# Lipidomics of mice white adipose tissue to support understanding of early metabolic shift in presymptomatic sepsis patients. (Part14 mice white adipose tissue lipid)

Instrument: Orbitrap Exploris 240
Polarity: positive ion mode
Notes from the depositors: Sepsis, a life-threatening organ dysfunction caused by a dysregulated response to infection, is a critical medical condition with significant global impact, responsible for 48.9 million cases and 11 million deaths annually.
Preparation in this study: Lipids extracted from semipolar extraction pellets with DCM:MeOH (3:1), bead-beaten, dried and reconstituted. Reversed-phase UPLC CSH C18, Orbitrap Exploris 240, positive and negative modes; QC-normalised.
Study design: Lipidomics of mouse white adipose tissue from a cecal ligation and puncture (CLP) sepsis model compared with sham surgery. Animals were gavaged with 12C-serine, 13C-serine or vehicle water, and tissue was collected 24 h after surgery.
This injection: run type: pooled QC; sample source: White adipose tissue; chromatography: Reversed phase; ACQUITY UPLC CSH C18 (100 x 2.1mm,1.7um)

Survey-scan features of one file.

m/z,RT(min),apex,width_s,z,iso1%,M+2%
1350.430,14.53,7.8e5,5,1,130,-
829.716,14.53,6.6e5,4,-,-,-
1040.245,14.54,4.0e6,4,1,100,92
1296.288,14.54,1.5e6,5,-,-,-
1294.286,14.54,1.3e6,5,-,-,-
1076.306,14.54,8.3e5,3,-,-,-
1301.363,14.54,7.5e5,3,-,-,-
1327.322,14.55,4.1e6,12,-,-,-
1234.362,14.55,3.1e6,3,1,120,-
1101.305,14.55,6.4e5,4,1,92,61
1251.231,14.56,9.5e5,14,-,-,-
548.504,14.56,7.4e5,9,-,-,-
1225.343,14.56,7.3e5,17,1,44,-
1288.187,14.56,6.6e5,3,1,80,-
1357.316,14.57,6.1e6,12,1,102,82
592.675,14.57,4.0e6,4,1,55,-
1361.309,14.57,2.1e6,16,-,-,-
963.323,14.57,2.1e6,4,1,88,-
962.322,14.57,2.0e6,4,-,-,-
1295.285,14.57,1.4e6,8,-,-,-
1297.286,14.57,1.2e6,12,-,-,-
1354.249,14.57,1.1e6,5,-,-,-
288.922,14.57,6.5e5,14,-,-,-
656.582,14.57,6.2e5,3,-,-,-
1328.319,14.58,2.1e6,18,1,58,-
776.232,14.58,1.4e6,93,-,-,-
966.319,14.58,9.7e5,6,-,-,-
203.086,14.59,3.5e6,4,-,-,-
1415.375,14.59,2.1e6,9,-,-,-
844.277,14.59,1.6e6,4,-,-,-
1173.349,14.59,1.6e6,3,1,115,94
227.448,14.59,6.1e5,7,-,-,-
1216.402,14.60,7.8e6,3,1,108,-
1230.411,14.60,6.6e6,3,1,114,-
1416.278,14.60,5.7e6,36,-,-,-
1111.288,14.60,2.8e6,3,1,103,82
299.062,14.60,2.8e6,3,-,-,-
359.028,14.60,2.6e6,5,1,22,-
355.070,14.60,2.5e6,4,1,33,-
1215.386,14.60,2.4e6,3,-,-,-
1310.302,14.60,1.9e6,23,-,-,-
268.978,14.60,1.9e6,3,-,-,-
1430.373,14.60,1.9e6,3,-,-,-
285.010,14.60,1.6e6,3,-,-,-
845.277,14.60,1.5e6,3,-,-,-
1188.600,14.60,1.4e6,3,-,-,-
1249.342,14.60,1.2e6,6,1,94,-
297.098,14.60,1.1e6,3,-,-,-
297.348,14.60,1.1e6,3,-,-,-
429.089,14.60,1.1e6,4,-,-,-
297.598,14.60,1.0e6,3,-,-,-
1246.341,14.60,1.0e6,6,-,-,-
1423.273,14.60,1.0e6,21,-,-,-
1458.313,14.60,8.6e5,7,-,-,-
227.452,14.60,8.5e5,4,-,-,-
1312.302,14.60,8.3e5,19,-,-,-
744.261,14.60,7.6e5,5,-,-,-
968.316,14.60,7.1e5,9,-,-,-
297.847,14.60,6.8e5,3,-,-,-
750.555,14.60,6.5e5,5,-,-,-
297.838,14.60,6.5e5,3,-,-,-
1229.399,14.61,2.7e6,3,-,-,-
682.598,14.61,1.1e6,4,-,-,-
297.339,14.61,8.7e5,3,-,-,-
1433.381,14.61,8.3e5,5,-,-,-
1356.319,14.62,5.4e6,8,-,-,-
1131.333,14.62,3.1e6,3,1,74,52
1354.333,14.62,2.2e6,5,1,114,-
760.646,14.62,1.6e6,4,1,46,-
708.613,14.62,1.1e6,5,-,-,-
986.757,14.62,8.5e5,4,1,78,-
1261.377,14.64,4.6e6,4,-,-,-
1260.376,14.64,3.1e6,3,-,-,-
1130.331,14.64,2.2e6,3,-,-,-
832.277,14.64,1.9e6,3,1,77,59
1248.344,14.64,1.2e6,6,-,-,-
765.602,14.64,6.9e5,3,-,-,-
1042.243,14.65,1.5e6,4,-,-,-
1380.422,14.65,9.7e5,6,-,-,-
1234.329,14.65,8.0e5,3,-,-,-
1085.345,14.66,2.1e6,3,1,79,61
1382.417,14.66,1.5e6,5,1,80,51
1084.343,14.66,1.3e6,3,-,-,-
1056.277,14.67,4.7e6,5,1,97,101
786.661,14.67,1.3e6,4,-,-,-
778.231,14.67,8.5e5,102,-,-,-
1250.234,14.67,8.4e5,4,-,-,-
1484.440,14.68,4.5e6,5,-,-,-
636.630,14.68,1.4e6,4,1,55,-
1483.425,14.68,1.2e6,5,-,-,-
1330.457,14.68,8.5e5,4,1,114,-
1485.444,14.69,6.8e6,5,1,94,79
1470.429,14.69,6.2e6,5,1,141,-
1443.166,14.69,5.8e6,4,1,122,85
1443.218,14.69,5.5e6,4,1,117,96
1464.329,14.69,5.2e6,4,1,108,95
1443.642,14.69,4.0e6,4,1,125,-
1442.167,14.69,3.9e6,4,-,-,-
1463.327,14.69,3.4e6,4,-,-,-
1408.364,14.69,2.9e6,4,1,71,78
1446.637,14.69,2.7e6,4,-,-,-
1443.098,14.69,2.3e6,3,1,103,78
1428.373,14.69,2.2e6,4,1,98,-
1427.372,14.69,1.4e6,3,-,-,-
361.225,14.69,8.7e5,3,-,-,-
360.975,14.69,8.3e5,3,2,64,-
360.609,14.69,7.7e5,4,-,-,-
360.858,14.69,7.6e5,5,-,-,-
666.640,14.69,7.4e5,5,-,-,-
658.612,14.69,7.3e5,4,-,-,-
361.108,14.69,6.6e5,4,-,-,-
1407.363,14.70,1.8e6,3,-,-,-
1431.374,14.70,1.5e6,5,1,51,-
1469.428,14.70,1.2e6,4,-,-,-
1458.415,14.70,7.2e5,5,-,-,-
225.043,14.70,7.2e5,4,-,-,-
1417.277,14.72,7.0e6,36,-,-,-
1419.276,14.72,6.9e6,36,1,69,-
1412.373,14.72,2.2e6,14,-,-,-
846.695,14.72,1.8e6,6,1,55,-
223.064,14.72,7.8e5,140,-,-,-
872.710,14.75,3.2e6,5,1,58,19
1360.309,14.75,2.9e6,7,-,-,-
1413.374,14.75,2.7e6,15,1,106,-
1200.409,14.75,2.0e6,3,1,111,106
1416.375,14.75,1.3e6,5,-,-,-
1477.342,14.75,1.1e6,26,-,-,-
1418.277,14.76,7.6e6,36,-,-,-
966.263,14.76,4.9e6,4,1,81,83
1475.338,14.76,2.9e6,23,-,-,-
997.310,14.76,2.4e6,3,1,84,-
996.309,14.76,2.3e6,3,-,-,-
1064.427,14.76,1.9e6,3,1,98,87
1422.274,14.76,1.7e6,35,-,-,-
1172.375,14.76,8.6e5,3,1,84,86
1342.277,14.76,7.0e5,12,-,-,-
1037.395,14.76,6.5e5,3,-,-,-
846.293,14.78,1.8e6,3,1,61,68
1308.383,14.79,2.0e6,3,1,120,-
1040.245,14.79,1.4e6,5,-,-,-
1375.379,14.79,9.7e5,4,1,37,-
341.305,14.79,7.9e5,4,-,-,-
1024.308,14.79,7.3e5,5,1,87,88
1427.447,14.79,7.2e5,5,1,63,-
642.603,14.80,7.5e6,4,1,46,12
663.533,14.80,3.3e6,4,1,45,13
1272.129,14.80,2.9e6,3,1,75,32
607.566,14.80,2.5e6,4,1,41,-
1043.244,14.80,8.3e5,4,1,53,-
684.650,14.80,6.2e5,4,-,-,-
1236.324,14.83,7.4e5,5,-,-,-
998.292,14.84,1.1e6,16,-,-,-
664.457,14.84,6.5e5,5,-,-,-
1290.420,14.85,6.4e6,3,1,113,-
1369.183,14.85,5.7e6,4,1,90,75
1304.430,14.85,4.8e6,3,1,109,102
1368.184,14.85,3.8e6,4,-,-,-
1424.245,14.85,2.6e6,4,1,113,-
1289.404,14.85,1.9e6,3,-,-,-
1303.419,14.85,1.7e6,4,-,-,-
906.260,14.85,1.1e6,5,1,75,55
1178.207,14.85,1.0e6,4,-,-,-
268.978,14.85,1.0e6,5,-,-,-
1294.285,14.85,9.3e5,4,1,75,83
315.853,14.85,7.3e5,3,-,-,-
1213.289,14.85,6.9e5,9,-,-,-
316.103,14.85,6.8e5,3,2,43,-
1263.587,14.86,3.5e6,3,1,109,75
1327.320,14.86,3.4e6,6,-,-,-
1263.199,14.86,2.9e6,3,1,109,74
1263.237,14.86,2.3e6,3,1,107,-
203.086,14.86,1.9e6,4,-,-,-
1249.236,14.86,1.9e6,5,1,111,101
1187.308,14.86,1.9e6,3,1,52,-
1159.184,14.86,1.7e6,5,1,114,-
359.029,14.86,1.5e6,5,1,32,-
1428.351,14.86,1.3e6,4,1,105,-
299.062,14.86,1.3e6,6,-,-,-
1185.311,14.86,1.2e6,4,1,102,-
1248.364,14.86,1.2e6,3,-,-,-
1308.307,14.86,1.0e6,4,1,105,-
285.010,14.86,9.6e5,5,-,-,-
1176.211,14.86,8.5e5,4,1,97,-
1455.438,14.86,6.7e5,8,-,-,-
918.753,14.86,6.6e5,7,-,-,-
227.450,14.86,6.4e5,3,-,-,-
355.070,14.87,1.4e6,6,1,36,-
1354.243,14.87,1.1e6,3,1,66,-
997.309,14.87,9.0e5,5,-,-,-
800.675,14.87,7.1e5,3,-,-,-
1204.346,14.88,1.3e6,4,1,105,-
1352.253,14.88,6.8e5,7,1,107,-
1278.332,14.89,5.5e6,4,1,120,-
1334.395,14.89,1.7e6,3,1,124,-
1037.341,14.91,1.3e6,4,1,91,60
1036.341,14.91,1.2e6,4,-,-,-
917.254,14.91,1.2e6,6,2,87,-
1456.437,14.92,6.6e5,9,1,88,-
1404.472,14.92,6.4e5,3,1,122,-
650.645,14.93,2.1e6,4,1,52,-
